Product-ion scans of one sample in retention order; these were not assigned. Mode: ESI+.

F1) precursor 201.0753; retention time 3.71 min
strong (>30%): 91.008 98.931 116.946 118.026 201.076
medium (5-30%): 92.011 103.012 115.013 117.016 119.026 124.000 130.031 132.044 134.960 143.034 144.044 145.046 146.025 146.060 154.032 155.028 156.045 157.049 158.063 159.037 159.062 160.039 170.029 171.039 172.044 173.046 173.078 174.061 182.033 184.080 185.047

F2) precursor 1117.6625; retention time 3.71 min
strong (>30%): 1117.661
medium (5-30%): 247.097 760.465 873.547 1114.510
weak (<5%): 163.010 184.082 197.103 285.171 310.200 383.219 489.306 500.205 551.189 555.223 572.342 573.343 588.258 589.293 590.352 638.302 671.416 672.418 687.417 689.428 690.429 761.463 874.564 984.624 986.631 987.641 1113.572 1114.578 1115.468 1115.534 1115.629

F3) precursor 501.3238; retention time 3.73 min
strong (>30%): 86.049 157.101 158.085 186.085 257.130
medium (5-30%): 120.042 159.088 185.102 187.086 195.060 245.165 258.132 401.163 498.212 499.156 499.191 499.230
weak (<5%): 70.014 110.029 132.066 149.075 162.059 163.008 164.077 183.120 194.090 207.089 217.073 244.071 246.136 259.120 272.107 308.104 342.129 482.185 484.179

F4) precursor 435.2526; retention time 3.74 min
strong (>30%): 151.089 207.088
medium (5-30%): 116.030 179.089 208.091 222.087 292.185 335.180
weak (<5%): 80.986 86.049 95.016 95.999 117.037 120.041 152.093 162.061 166.055 180.091 188.042 195.061 204.077 209.095 216.081 229.132 230.135 269.128 277.171 289.172 293.187 336.184 372.181 432.169 432.221 433.185 433.271 435.255

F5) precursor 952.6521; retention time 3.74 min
strong (>30%): 100.068 338.232 437.305 538.362 619.421 637.430 708.468 709.473 821.555 952.654
medium (5-30%): 86.050 120.041 163.007 211.117 225.136 226.095 310.195 411.248 438.309 492.313 520.343 521.347 523.307 539.362 545.317 581.363 620.419 638.433 710.478 822.560 823.568 825.547 949.444 949.512 950.427 950.551

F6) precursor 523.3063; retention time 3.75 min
strong (>30%): 410.218 523.308
medium (5-30%): 80.985 86.050 120.042 136.039 156.141 164.038 166.091 188.043 191.041 195.059 207.126 235.123 238.121 249.141 274.130 281.107 297.126 364.211 409.158 411.220 413.166 504.195 520.232 521.222 521.262 521.315
weak (<5%): 70.014 164.079 197.104 228.082 229.108 253.139 298.131 408.210

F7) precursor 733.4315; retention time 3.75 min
strong (>30%): 733.433
medium (5-30%): 86.050 120.041 148.042 233.144 235.121 260.118 261.139 263.120 434.258 620.346 730.292 730.354 730.392 731.275 731.341
weak (<5%): 80.986 136.041 163.008 183.123 211.118 214.083 217.110 228.149 229.133 230.115 234.147 245.099 262.141 303.117 304.111 319.124 324.109 389.166 392.207 477.281

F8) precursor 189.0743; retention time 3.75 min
strong (>30%): 145.041 146.051 189.075
medium (5-30%): 80.001 80.985 91.008 92.004 94.019 95.004 103.013 106.022 107.017 115.014 117.020 118.026 120.042 121.038 128.022 130.029 131.024 132.032 133.016 133.039 144.041 146.026 147.034 147.057 148.042 149.027 157.047 159.059 161.038 161.075 162.058 173.036 174.047

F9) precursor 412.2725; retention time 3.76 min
strong (>30%): 154.090 182.089
medium (5-30%): 70.014 155.094 183.093 195.062 299.186 410.157 410.187 410.224
weak (<5%): 80.986 85.019 86.050 95.999 107.008 110.018 120.041 137.024 146.027 150.057 151.043 152.072 183.121 190.059 199.062 225.139 270.092 272.077 284.077 286.125 308.106 325.129 350.126 352.141 367.138 412.272

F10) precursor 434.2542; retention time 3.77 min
strong (>30%): 207.087 222.086 335.181 434.256
medium (5-30%): 80.986 116.030 151.089 165.070 179.089 193.069 195.060 204.077 208.092 229.131 289.172 292.188 336.184 432.145 432.185
weak (<5%): 86.051 95.999 120.041 164.077 187.066 188.045 223.090 228.076 244.080 277.173 290.176 309.118 310.093 323.141 417.172 418.161 432.305

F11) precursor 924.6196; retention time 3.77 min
strong (>30%): 310.197 510.325 609.399 680.438 924.621
medium (5-30%): 86.051 120.042 163.009 183.119 197.101 211.119 311.202 326.232 371.220 377.172 381.274 385.236 393.240 409.273 410.275 411.254 439.323 440.324 492.312 511.331 552.406 581.369 591.385 610.398 681.440 793.522 794.534 921.396 921.478 922.013 922.466

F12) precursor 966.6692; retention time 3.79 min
strong (>30%): 114.087 722.485 966.669
medium (5-30%): 80.984 115.092 136.041 163.006 177.024 211.120 228.149 245.093 352.246 384.140 451.325 552.374 553.372 633.435 651.444 652.452 723.489 835.569 836.564 962.510 963.363 963.470 963.588 964.377 964.453 964.522
weak (<5%): 227.087 358.173 634.432 680.366

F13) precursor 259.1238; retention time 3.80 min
strong (>30%): 98.932 149.075 163.091 201.079 229.075 243.091 244.099 257.112 259.124
medium (5-30%): 80.985 91.009 121.038 122.046 135.055 147.058 148.065 149.026 150.076 159.051 161.028 186.061 188.044 188.082 200.043 200.067 202.075 212.046 215.069 215.093 216.073 239.134 241.074 242.095 245.103 257.068 257.144

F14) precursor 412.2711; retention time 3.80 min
strong (>30%): 154.090 182.089 410.150 410.189
medium (5-30%): 70.014 86.050 96.000 120.042 122.021 151.041 155.092 163.007 167.087 176.052 177.061 178.058 191.041 195.060 204.077 219.038 226.062 227.099 238.063 242.060 281.087 292.120 309.117 310.092 312.110 320.114 334.101 364.154 368.172 392.148 396.170 410.261

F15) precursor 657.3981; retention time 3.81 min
strong (>30%): 183.121 211.121 217.110 228.147 245.107 283.146 654.262 654.332 655.271 655.344
medium (5-30%): 70.014 86.048 110.029 120.042 136.042 137.025 158.085 163.007 178.067 182.089 184.120 195.057 206.065 229.147 235.124 278.134 281.124 286.176 296.145 314.170 315.125 342.170 423.217 430.226 472.291 654.391

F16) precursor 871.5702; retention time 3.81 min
strong (>30%): 213.135 320.147 326.231 439.321 440.325 552.412
medium (5-30%): 86.050 185.137 199.155 214.139 227.152 281.206 321.150 327.234 340.246 390.159 394.296 411.326 433.236 453.338 524.415 525.419 553.414 868.402 869.415 869.461 871.574
weak (<5%): 120.040 155.047 211.118 412.330 434.238 441.329 454.341 507.390 869.358

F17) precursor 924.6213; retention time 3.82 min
strong (>30%): 310.197 510.322 680.437 921.482 922.012 922.396 922.464 924.617
medium (5-30%): 86.049 120.043 136.038 163.007 183.121 197.101 211.117 227.084 228.148 326.228 332.180 381.278 393.240 409.273 411.255 439.323 492.315 581.373 591.386 609.399 681.451 793.528 794.527 920.492 922.345 923.017

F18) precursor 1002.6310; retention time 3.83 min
strong (>30%): 1002.633
weak (<5%): 180.072 272.142 293.170 364.250 392.242 475.289 487.286 493.296 574.358 588.341 592.368 663.407 664.410 687.409 688.410 758.444 871.535 872.531 984.615 985.628 999.465 999.528 1000.383 1000.456 1000.553 1000.601

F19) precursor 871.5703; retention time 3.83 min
strong (>30%): 213.135 320.146 326.230 439.321 552.410
medium (5-30%): 86.050 227.153 281.206 321.150 327.235 340.246 411.325 433.237 440.326 453.337 454.339 524.414 553.415 871.571
weak (<5%): 155.048 185.137 199.155 211.120 214.137 341.248 394.296 412.328 434.241 441.328 507.386 525.421 868.357 868.400 868.464 869.384 869.443

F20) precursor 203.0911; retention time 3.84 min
strong (>30%): 121.036 145.041 159.059 160.067 161.074 203.093
medium (5-30%): 80.001 80.985 94.019 95.004 105.027 115.016 117.018 122.041 130.028 131.035 132.042 133.016 133.039 134.025 135.056 144.045 146.023 146.050 147.031 147.056 158.063 160.042 161.050 162.058 174.060 186.062 187.068 188.068 189.049 201.077

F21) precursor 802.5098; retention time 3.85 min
strong (>30%): 802.512
medium (5-30%): 86.050 120.041 136.039 163.007 183.120 184.078 195.058 211.120 229.133 263.156 291.153 309.202 342.229 406.259 434.256 519.350 602.425 630.425 799.341 799.388 799.445 800.314 800.402 800.461
weak (<5%): 70.014 173.061 182.088 192.076 370.152 409.167 447.220 461.228 473.215 517.335 800.549

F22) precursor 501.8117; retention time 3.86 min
strong (>30%): 86.050 132.064 245.164 499.224 500.181 500.233
medium (5-30%): 70.015 72.031 80.985 120.041 152.073 157.102 180.072 183.120 195.061 211.121 246.168 277.136 293.169 310.197 383.168 390.227 392.246 459.289 484.162 487.288 489.307 499.190

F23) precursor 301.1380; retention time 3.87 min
strong (>30%): 153.069
medium (5-30%): 103.012 105.028 111.050 137.035 138.043 146.062 152.060 154.073 164.039 192.074 229.146 257.145 299.126 301.138
weak (<5%): 120.040 123.016 124.024 126.075 131.047 132.042 151.052 160.043 189.075 195.051 201.066 202.063 226.064 240.080 242.062 254.095 255.096 255.128 281.109 283.130 284.108

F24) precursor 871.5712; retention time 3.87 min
strong (>30%): 213.135 320.146 326.230 439.321 552.410
medium (5-30%): 70.014 86.049 136.040 155.049 185.136 211.118 227.150 281.204 327.232 329.194 340.247 357.190 411.326 433.236 440.234 440.325 470.281 471.282 524.410 539.308 553.410 557.311 583.375 628.365 868.354 868.446 868.507 869.384 869.419 869.543 871.568

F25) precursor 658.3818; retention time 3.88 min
strong (>30%): 229.132 283.147
medium (5-30%): 70.014 86.049 120.041 136.039 183.119 184.077 195.063 197.102 207.089 211.117 217.109 226.099 228.146 230.136 245.107 281.131 311.153 315.154 324.140 326.160 338.121 342.166 348.185 371.148 376.209 428.206 430.227 642.247 655.256 655.308 655.334 656.237 656.308 656.375

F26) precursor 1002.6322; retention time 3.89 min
strong (>30%): 1002.633
medium (5-30%): 390.230 489.304 590.354 671.414 760.464
weak (<5%): 152.074 211.117 277.136 293.168 310.196 362.230 391.229 392.246 393.241 411.255 487.282 490.306 572.341 573.346 581.365 591.362 672.416 687.409 689.424 690.430 761.468 762.477 871.544 873.549 874.554 999.492 999.548 1000.479 1000.516 1000.630

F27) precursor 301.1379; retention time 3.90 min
strong (>30%): 153.068 301.138
medium (5-30%): 91.010 105.027 111.051 137.023 138.040 144.046 147.012 151.054 163.047 175.059 186.066 189.080 192.077 195.049 196.053 200.084 201.063 210.075 212.043 217.069 227.060 229.148 244.113 253.062 254.061 254.097 255.129 257.067 257.111 257.144 258.089 282.093 284.114 299.124

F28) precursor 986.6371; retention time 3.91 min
strong (>30%): 986.637
medium (5-30%): 983.463 983.507 984.518
weak (<5%): 86.049 120.041 128.104 163.010 180.072 183.119 184.078 185.101 211.118 227.082 229.131 230.139 247.097 293.172 310.200 338.197 342.231 392.255 393.242 408.178 429.202 475.288 493.300 503.250 505.294 556.303 562.261 572.300 602.272 663.405 983.375 984.387

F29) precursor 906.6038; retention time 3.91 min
strong (>30%): 292.186 661.391 906.609
medium (5-30%): 120.043 150.056 152.109 163.007 183.120 211.118 229.134 245.099 265.205 291.153 293.203 310.199 390.228 393.241 473.275 491.281 492.313 493.310 572.344 590.354 591.386 592.404 593.403 662.408 663.438 664.443 775.503 776.524 903.303 903.398 903.504 904.433 904.510

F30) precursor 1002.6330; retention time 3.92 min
strong (>30%): 1002.633
weak (<5%): 86.050 152.074 180.073 211.119 293.169 310.195 364.251 390.228 391.230 392.245 473.271 487.286 489.300 493.295 572.343 574.358 588.337 590.355 591.357 671.411 687.411 689.424 759.457 760.465 761.468 871.535 873.547 874.548 984.620 999.418 999.472 999.611 1000.450 1000.529 1000.623

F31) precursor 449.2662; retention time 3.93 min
strong (>30%): 449.267
medium (5-30%): 221.105 266.166 447.181
weak (<5%): 86.050 95.003 120.043 146.023 163.008 165.107 187.065 188.045 189.041 192.074 193.102 195.063 207.087 213.076 214.063 219.084 222.108 227.072 228.078 233.105 241.071 259.090 268.077 291.153 311.126 328.126 349.160 351.177 405.241 429.218 432.183 446.222

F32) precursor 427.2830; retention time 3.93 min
strong (>30%): 86.049 156.068
medium (5-30%): 70.015 80.986 87.054 98.051 116.031 120.041 126.017 130.028 131.012 131.083 137.026 148.039 151.041 152.072 175.042 177.060 190.058 192.075 195.059 200.046 229.071 239.113 245.086 254.099 269.109 287.122 297.164 328.129 382.159 383.192 424.184 425.170 425.201 425.238

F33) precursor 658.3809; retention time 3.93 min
strong (>30%): 229.132 283.149
medium (5-30%): 70.014 80.985 86.049 110.031 120.043 136.042 140.109 158.086 177.026 183.120 186.084 195.060 197.102 211.119 217.110 218.113 227.092 228.148 230.134 245.108 280.144 281.133 282.133 282.166 295.145 376.211 428.210 473.271 655.254 655.307 655.369 656.240 656.306 656.382

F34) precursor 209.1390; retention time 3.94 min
strong (>30%): 111.014 139.051
medium (5-30%): 83.013 94.020 124.025 137.037 138.043 151.054 153.069 180.095 209.142
weak (<5%): 95.005 96.023 105.028 111.050 112.018 121.036 122.057 123.027 123.054 128.023 133.016 137.068 138.090 140.052 146.028 154.069 160.042 164.067 165.073 167.087 175.074 179.088 196.039 197.066 207.090

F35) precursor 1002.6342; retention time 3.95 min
strong (>30%): 1002.634
medium (5-30%): 760.466
weak (<5%): 86.049 152.074 180.073 195.062 293.172 310.196 342.225 390.232 392.247 487.282 489.303 493.299 572.349 574.350 581.367 588.342 590.358 592.378 671.418 672.423 687.410 689.424 690.426 758.452 761.473 871.538 873.549 874.558 984.624 999.498 1000.469 1000.528 1000.603 1000.626

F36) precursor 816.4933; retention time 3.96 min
strong (>30%): 136.040 338.195 473.271 501.268 572.308 573.310
medium (5-30%): 86.050 137.043 185.100 235.085 245.165 249.139 316.210 339.198 348.180 474.274 479.281 502.272 503.274 574.315 685.396 686.399
weak (<5%): 157.101 207.087 225.098 236.090 277.137 310.199 349.183 461.273 475.276 480.283 544.312 687.406 813.403 814.470

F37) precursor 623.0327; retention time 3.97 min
strong (>30%): 477.983 540.004 623.033
medium (5-30%): 86.049 195.060 308.145 331.943 351.946 393.962 413.971 415.965 455.981 475.987 541.008 558.013 620.262 620.359 621.272
weak (<5%): 100.068 211.121 283.148 289.926 457.976 478.990 559.022 621.224 621.312 621.361

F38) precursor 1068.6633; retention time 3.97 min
strong (>30%): 338.194 437.267 454.250 520.309 553.322 619.381 620.387 636.364 637.386 654.377 708.432 709.434 735.431 736.438 753.441 821.521 822.529 824.482 825.484 1066.545
medium (5-30%): 163.010 216.097 341.158 371.221 411.257 455.251 538.321 554.325 572.303 655.374 787.366 826.491 838.482 934.602 937.576 1065.611

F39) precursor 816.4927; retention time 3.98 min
strong (>30%): 136.039 338.195 501.268 572.308
medium (5-30%): 86.050 137.043 157.101 185.100 235.085 245.165 310.197 339.198 348.180 473.272 474.274 502.270 573.311 685.397 686.399
weak (<5%): 186.104 207.087 236.088 246.169 249.139 277.137 311.201 316.210 349.183 475.274 479.284 503.272 544.310 545.316 574.312 657.397 687.406

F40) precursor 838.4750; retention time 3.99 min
strong (>30%): 838.475
medium (5-30%): 725.386
weak (<5%): 86.051 136.040 163.006 211.119 229.131 338.195 338.233 421.276 440.274 473.274 501.267 520.345 553.357 566.296 572.305 612.299 613.299 679.384 680.377 707.379 726.396 727.393 835.306 835.373 835.423 835.482 835.570 836.350 836.433 836.569

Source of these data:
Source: Pseudomonas fluorescens
Acquired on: impact HD
Study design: Bacterial strains (Paenibacillus peoriae, Pseudomonas fluorescens and an unknown Paenibacillus) were grown on ground coffee and sampled over a time course of 0 to 7 days. Coffee without inoculum serves as a matrix control.
Sample: time: day 0; extract: 50% methanol in water; material: ground coffee culture extract
Data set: Paenibacillus and Pseudomonas | coffee culture | MS POS
